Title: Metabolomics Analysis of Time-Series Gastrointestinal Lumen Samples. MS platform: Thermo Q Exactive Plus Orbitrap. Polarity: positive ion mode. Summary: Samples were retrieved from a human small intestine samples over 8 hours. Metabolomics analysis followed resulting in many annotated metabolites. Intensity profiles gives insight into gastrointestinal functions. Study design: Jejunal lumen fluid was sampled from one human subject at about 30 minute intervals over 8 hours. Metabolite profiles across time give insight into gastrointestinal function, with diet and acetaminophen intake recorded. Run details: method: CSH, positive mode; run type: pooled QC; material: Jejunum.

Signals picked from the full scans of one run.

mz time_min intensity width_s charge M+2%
645.621 7.02 5.0e5 4 1 -
1007.794 7.02 3.9e5 4 1 14
1217.071 7.02 3.9e5 3 1 -
642.596 7.02 3.1e5 5 - -
595.532 7.02 2.3e5 3 1 -
753.489 7.02 1.7e5 3 - -
701.684 7.02 1.4e5 4 1 -
210.059 7.02 1.4e5 5 - -
178.123 7.02 1.4e5 5 - -
685.502 7.03 5.0e5 4 1 -
313.275 7.03 4.3e5 5 - -
438.350 7.03 3.3e5 11 - -
198.177 7.03 3.0e5 5 - -
683.525 7.03 2.0e5 5 1 -
582.553 7.03 1.7e5 4 - -
675.472 7.03 1.3e5 3 - -
706.601 7.03 2.8e5 5 - -
135.102 7.04 7.4e5 75 - -
1238.054 7.04 7.0e5 4 1 41
594.548 7.04 1.4e5 3 - -
622.578 7.05 1.6e5 6 - -
214.145 7.06 6.4e5 12 - -
707.604 7.06 1.4e5 5 - -
596.600 7.06 2.8e5 5 1 -
341.318 7.06 2.6e5 12 - -
712.521 7.07 7.1e5 5 - -
678.569 7.07 5.4e5 5 1 -
638.272 7.07 1.6e5 4 - -
159.645 7.08 6.2e5 4 - -
274.275 7.08 3.6e5 115 - -
779.505 7.08 3.4e5 6 - -
265.254 7.08 2.2e5 3 - -
160.884 7.08 2.2e5 5 - -
122.097 7.08 1.5e5 7 - -
166.653 7.08 1.5e5 4 - -
161.130 7.08 1.5e5 5 - -
140.998 7.08 1.2e5 18 - -
350.256 7.09 3.5e5 11 - -
159.896 7.09 2.7e5 4 - -
166.648 7.09 2.6e5 4 - -
847.493 7.09 2.3e5 5 1 -
297.263 7.09 1.9e5 5 - -
214.149 7.09 7.6e5 11 - -
652.590 7.09 5.8e5 4 1 -
680.623 7.09 5.3e5 4 1 -
159.891 7.09 4.2e5 4 - -
160.879 7.09 3.2e5 5 - -
679.602 7.09 2.7e5 4 - -
713.524 7.09 2.4e5 4 - -
359.328 7.09 1.6e5 5 - -
281.268 7.09 1.5e5 4 - -
565.589 7.10 8.6e5 4 1 -
701.489 7.10 4.4e5 5 1 16
669.616 7.10 3.9e5 5 - -
236.169 7.10 3.9e5 6 - -
283.265 7.10 3.5e5 4 - -
570.544 7.10 2.6e5 4 - -
294.244 7.10 2.3e5 5 - -
725.679 7.10 1.9e5 3 - -
1034.812 7.10 1.9e5 3 - -
705.501 7.10 1.5e5 4 - -
139.124 7.11 7.9e5 30 - -
593.620 7.11 2.6e5 4 1 -
383.365 7.11 2.3e5 10 - -
780.508 7.11 1.8e5 5 - -
167.155 7.11 1.7e5 3 - -
343.333 7.12 2.7e5 23 - -
594.584 7.12 2.4e5 4 1 -
576.574 7.12 1.2e5 3 - -
915.481 7.12 1.7e5 7 - -
210.059 7.12 1.7e5 2 - -
159.027 7.12 1.4e5 6 - -
1033.808 7.13 1.8e5 9 - -
411.400 7.13 1.3e5 5 - -
397.380 7.13 1.3e5 6 - -
416.375 7.14 1.5e5 8 - -
158.035 7.14 1.4e5 11 - -
138.128 7.15 1.5e5 26 - -
197.168 7.15 1.2e5 15 - -
259.148 7.15 5.2e5 179 - -
198.197 7.15 1.4e5 7 - -
494.413 7.16 2.6e5 19 - -
436.329 7.16 2.1e5 16 - -
422.329 7.16 1.6e5 5 - -
801.688 7.16 1.5e5 3 - -
346.882 7.16 1.5e5 8 - -
385.381 7.16 1.2e5 10 - -
131.163 7.17 8.4e5 51 - -
463.450 7.17 5.4e5 5 - -
366.375 7.17 1.4e5 5 - -
180.160 7.17 1.2e5 13 - -
196.119 7.17 1.2e5 5 - -
214.110 7.18 3.5e5 13 - -
669.546 7.19 2.4e5 5 - -
464.453 7.19 1.8e5 5 - -
927.730 7.21 2.4e5 4 1 -
664.627 7.21 2.4e5 4 1 -
678.642 7.21 1.8e5 3 1 -
668.599 7.21 1.3e5 3 - -
599.503 7.22 6.9e5 4 1 -
622.580 7.22 4.8e5 4 1 -
594.548 7.22 3.8e5 5 1 -
295.265 7.22 2.5e5 4 - -
398.899 7.22 1.7e5 4 - -
263.238 7.22 1.2e5 3 - -
836.663 7.22 5.9e5 5 1 19
814.680 7.22 1.9e5 4 1 -
524.846 7.22 1.3e5 6 - -
214.065 7.23 1.6e5 4 - -
214.030 7.25 4.9e5 4 - -
214.037 7.25 3.5e5 3 - -
699.258 7.27 1.4e5 4 - -
214.145 7.27 6.3e5 4 - -
698.258 7.27 1.9e5 4 - -
846.707 7.28 1.7e5 4 1 -
868.688 7.29 3.3e5 5 1 -
196.181 7.29 1.5e5 9 - -
605.514 7.30 2.9e5 4 1 -
180.103 7.30 1.3e5 3 - -
200.193 7.32 1.8e5 29 - -
198.197 7.33 1.4e5 4 - -
666.569 7.34 2.8e5 4 - -
638.659 7.34 1.9e5 4 1 -
196.181 7.34 1.8e5 8 - -
422.328 7.34 1.3e5 6 - -
593.600 7.34 4.5e5 5 1 -
671.525 7.34 3.4e5 5 1 -
529.464 7.34 2.8e5 4 1 -
804.550 7.34 1.8e5 11 - -
694.721 7.34 1.7e5 5 1 -
209.202 7.34 1.2e5 6 - -
626.575 7.35 3.4e5 5 1 -
694.601 7.35 2.3e5 5 1 -
615.582 7.35 2.1e5 4 1 -
680.706 7.35 1.8e5 4 1 -
354.896 7.35 1.4e5 6 - -
478.846 7.35 1.3e5 7 - -
647.504 7.36 3.0e5 5 1 -
667.573 7.36 1.4e5 3 - -
214.031 7.37 5.9e5 5 - -
198.178 7.37 3.1e5 10 - -
1021.809 7.37 1.4e5 3 1 -
422.884 7.40 1.5e5 17 - -
787.603 7.41 4.3e5 7 1 11
657.546 7.41 2.7e5 4 1 -
369.353 7.41 2.3e5 4 - -
173.079 7.41 1.9e5 24 - -
278.894 7.41 1.7e5 38 - -
366.374 7.41 1.5e5 2 - -
690.606 7.41 1.4e5 3 - -
213.229 7.41 2.3e5 3 - -
214.957 7.41 2.0e5 3 - -
159.027 7.41 1.3e5 14 - -
334.237 7.41 1.3e5 8 - -
667.530 7.43 3.7e5 5 1 -
214.064 7.43 1.7e5 4 - -
139.124 7.44 7.2e5 6 - -
214.106 7.44 5.4e5 84 - -
871.577 7.44 4.3e5 5 1 11
196.181 7.44 1.5e5 8 - -
196.120 7.44 1.3e5 21 - -
630.582 7.44 1.4e5 4 1 -
662.574 7.44 1.3e5 5 - -
198.197 7.44 1.3e5 5 - -
196.162 7.45 1.6e5 17 - -
352.247 7.46 1.2e5 5 - -
214.149 7.47 6.6e5 2 - -
214.958 7.47 1.6e5 3 - -
196.180 7.50 1.6e5 5 - -
398.899 7.51 1.8e5 6 - -
304.262 7.52 1.3e5 10 - -
659.526 7.53 4.1e5 4 1 -
654.570 7.53 3.1e5 5 1 -
675.498 7.53 1.3e5 2 - -
815.702 7.53 2.0e5 4 1 -
397.381 7.53 1.2e5 5 - -
159.027 7.54 1.4e5 10 - -
764.680 7.56 2.0e5 6 1 -
214.117 7.56 1.7e5 4 - -
214.037 7.57 3.7e5 2 - -
828.697 7.57 2.7e5 5 1 -
708.617 7.58 6.7e5 6 1 18
701.515 7.58 4.6e5 6 1 -
750.664 7.59 2.8e5 5 1 -
860.256 7.60 1.3e5 4 1 -
832.245 7.60 7.7e5 5 1 67
859.255 7.60 1.2e5 3 - -
635.504 7.62 3.3e5 4 1 -
214.110 7.62 3.1e5 9 - -
214.068 7.64 1.9e5 13 - -
1009.809 7.64 1.6e5 4 1 -
142.004 7.64 4.2e5 7 - -
614.575 7.64 3.1e5 5 1 -
414.870 7.64 1.4e5 4 - -
214.034 7.67 7.2e5 20 - -
556.863 7.67 1.5e5 10 - -
159.027 7.67 1.2e5 8 - -
196.181 7.67 1.7e5 3 - -
713.533 7.67 1.2e5 4 - -
661.520 7.69 7.5e5 6 1 -
668.622 7.69 4.6e5 5 1 -
1035.825 7.69 2.4e5 5 1 21
605.553 7.69 2.0e5 4 - -
724.684 7.69 1.5e5 4 - -
666.606 7.70 3.9e5 5 - -
214.037 7.70 3.4e5 3 - -
214.064 7.70 1.7e5 2 - -
422.328 7.70 1.3e5 12 - -
214.146 7.71 7.8e5 21 - -
139.124 7.72 7.7e5 69 - -
687.535 7.72 2.2e5 4 - -
667.609 7.73 2.3e5 5 - -
214.116 7.74 1.4e5 7 - -
834.683 7.74 1.5e5 4 1 -
670.614 7.76 4.5e5 5 1 -
644.598 7.77 6.0e5 5 1 15
648.632 7.77 2.4e5 5 1 -
196.183 7.77 1.5e5 3 - -
214.031 7.77 6.1e5 6 - -
622.616 7.77 3.1e5 6 1 -
383.365 7.77 1.7e5 18 - -
227.207 7.77 1.4e5 2 - -
198.178 7.78 2.9e5 17 - -
180.103 7.81 1.6e5 5 - -
214.035 7.81 5.5e5 3 - -
142.004 7.82 3.8e5 12 - -
214.110 7.82 2.8e5 8 - -
210.059 7.82 1.4e5 11 - -
642.585 7.83 6.3e5 6 1 -
635.483 7.83 4.0e5 6 1 -
698.647 7.83 1.7e5 6 1 -
167.155 7.83 1.7e5 8 - -
196.181 7.83 1.7e5 14 - -
214.064 7.83 1.4e5 13 - -
398.899 7.83 1.4e5 5 - -
641.564 7.83 1.4e5 4 - -
158.035 7.83 1.3e5 35 - -
614.553 7.84 5.0e5 6 1 14
684.632 7.84 3.0e5 5 1 -
214.958 7.84 1.4e5 6 - -
213.229 7.84 1.4e5 17 - -
209.202 7.84 1.3e5 4 - -
214.068 7.85 1.9e5 5 - -
679.566 7.85 1.5e5 5 - -
214.035 7.86 6.9e5 4 - -
1009.787 7.86 1.4e5 6 - -
196.160 7.87 1.8e5 45 - -
140.997 7.87 1.3e5 8 - -
197.168 7.87 1.2e5 13 - -
670.615 7.88 1.8e5 4 - -
772.277 7.89 3.2e5 3 1 50
198.197 7.89 1.4e5 7 - -
356.911 7.90 3.1e5 190 - -
159.027 7.91 1.5e5 14 - -
214.113 7.92 2.3e5 2 - -
213.233 7.92 1.4e5 2 - -
214.068 7.93 1.6e5 6 - -
769.454 7.93 1.3e5 5 1 -
466.887 7.94 2.3e5 33 - -
237.077 7.97 1.4e5 3 - -
626.351 7.99 1.2e5 7 - -
135.102 8.00 6.0e5 101 - -
214.030 8.01 4.1e5 3 - -
653.566 8.01 3.4e5 5 1 -
669.540 8.01 1.7e5 2 - -
198.178 8.04 3.1e5 15 - -
861.662 8.06 4.9e5 5 - -
196.162 8.06 1.5e5 23 - -
214.117 8.06 1.5e5 8 - -
214.066 8.07 2.1e5 10 - -
196.160 8.07 1.6e5 26 - -
214.063 8.07 1.5e5 7 - -
220.935 8.07 2.4e5 160 - -
862.665 8.08 2.8e5 5 - -
692.837 8.08 1.3e5 3 - -
658.614 8.09 4.4e5 4 1 -
636.632 8.09 2.3e5 4 1 -
304.262 8.09 1.4e5 5 - -
813.572 8.10 5.6e5 4 1 -
142.004 8.10 4.6e5 18 - -
906.263 8.11 6.1e5 4 1 77
933.275 8.11 1.7e5 3 - -
934.274 8.12 1.8e5 4 1 60
288.923 8.13 5.4e5 176 - -
214.150 8.14 7.0e5 5 - -
214.958 8.14 1.4e5 5 - -
196.181 8.16 1.6e5 10 - -
556.863 8.16 1.5e5 19 - -
878.710 8.16 3.6e5 6 1 32
214.068 8.16 2.5e5 7 - -
369.352 8.16 1.2e5 3 - -
649.520 8.17 1.8e5 4 - -
197.168 8.17 1.3e5 9 - -
856.727 8.19 1.4e5 4 - -
321.261 8.19 1.4e5 3 - -
142.004 8.20 4.3e5 5 - -
534.875 8.20 1.7e5 29 - -
478.845 8.22 1.2e5 4 - -
279.233 8.23 1.9e5 4 - -
214.113 8.25 2.1e5 7 - -
663.536 8.26 3.9e5 5 - -
643.609 8.26 1.3e5 4 - -
214.036 8.26 5.3e5 4 - -
200.193 8.27 1.9e5 37 - -
1037.840 8.27 1.8e5 5 1 -
642.606 8.28 3.1e5 5 - -
214.110 8.28 2.4e5 16 - -
607.568 8.28 1.7e5 5 1 -
213.228 8.28 1.6e5 3 - -
214.149 8.29 7.5e5 4 - -
214.068 8.29 1.8e5 3 - -
664.538 8.29 1.8e5 5 - -
668.622 8.30 1.7e5 5 - -
180.160 8.31 1.3e5 6 - -
673.577 8.32 6.2e5 5 1 11
689.551 8.32 1.5e5 4 - -
284.911 8.32 1.4e5 5 - -
424.898 8.34 2.2e5 105 - -
198.197 8.35 1.4e5 11 - -
692.837 8.37 1.6e5 5 - -
672.630 8.38 4.5e5 5 1 -
178.135 8.38 1.8e5 6 - -
196.181 8.38 1.5e5 2 - -
214.117 8.38 1.4e5 7 - -
805.554 8.38 1.2e5 4 - -
422.884 8.39 1.6e5 9 - -
650.647 8.41 2.3e5 5 1 -
846.297 8.42 2.6e5 4 1 49
209.202 8.42 1.3e5 16 - -
153.139 8.42 2.6e5 94 - -
478.845 8.42 1.3e5 7 - -
198.178 8.43 3.2e5 18 - -
218.152 8.43 1.3e5 3 - -
125.987 8.43 1.3e5 8 - -
214.957 8.44 1.9e5 6 - -
239.226 8.45 3.7e5 11 - -
214.037 8.45 3.6e5 8 - -
213.229 8.45 1.8e5 8 - -
180.160 8.45 1.3e5 5 - -
196.181 8.46 1.6e5 10 - -
214.064 8.47 1.7e5 7 - -
214.030 8.48 4.5e5 4 - -
837.662 8.48 4.1e5 5 1 24
536.440 8.50 2.5e5 6 1 -
140.998 8.50 1.3e5 7 - -
214.075 8.51 5.8e5 53 - -
196.162 8.51 1.6e5 18 - -
198.196 8.51 1.4e5 5 - -
885.719 8.51 1.3e5 4 - -
214.033 8.52 7.5e5 47 - -
158.020 8.52 1.3e5 2 - -
142.004 8.52 3.9e5 22 - -
214.113 8.52 2.2e5 10 - -
159.027 8.52 1.7e5 37 - -
196.160 8.52 1.6e5 25 - -
858.722 8.52 1.4e5 3 1 -
227.207 8.52 1.3e5 3 - -
863.678 8.53 5.7e5 5 1 20
198.178 8.53 3.0e5 4 - -
214.116 8.54 1.2e5 4 - -
196.181 8.55 1.7e5 8 - -
198.197 8.55 1.3e5 5 - -
297.263 8.57 1.5e5 10 - -
1008.294 8.58 1.5e5 3 - -
215.106 8.58 1.3e5 15 - -
980.282 8.59 4.2e5 4 1 101
692.837 8.59 1.4e5 7 - -
1007.292 8.59 1.3e5 4 - -
236.169 8.60 1.7e5 8 - -
214.063 8.61 1.6e5 8 - -
1009.293 8.61 1.4e5 4 1 -
214.106 8.61 5.4e5 24 - -
237.077 8.62 1.4e5 8 - -
198.197 8.64 1.2e5 5 - -
214.056 8.66 1.4e5 9 - -
397.380 8.66 1.2e5 4 - -
297.263 8.67 1.9e5 2 - -
214.071 8.69 3.4e5 33 - -
813.662 8.69 1.5e5 4 - -
302.142 8.69 1.2e5 3 - -
214.036 8.70 4.7e5 12 - -
139.123 8.70 7.9e5 16 - -
817.614 8.70 3.6e5 6 1 12
198.178 8.71 2.8e5 12 - -
812.659 8.71 2.1e5 5 - -
214.151 8.73 5.6e5 7 - -
214.147 8.75 7.5e5 27 - -
180.103 8.75 1.5e5 4 - -
410.858 8.76 1.4e5 17 - -
385.380 8.76 1.2e5 5 - -
214.117 8.77 1.6e5 19 - -
566.891 8.77 1.3e5 5 - -
214.150 8.77 5.6e5 1 - -
214.036 8.77 5.3e5 4 - -
140.997 8.78 1.2e5 10 - -
198.197 8.79 1.4e5 4 - -
214.030 8.80 6.1e5 12 - -
490.871 8.81 1.3e5 7 - -
243.943 8.82 1.2e5 4 - -
157.084 8.83 1.2e5 5 - -
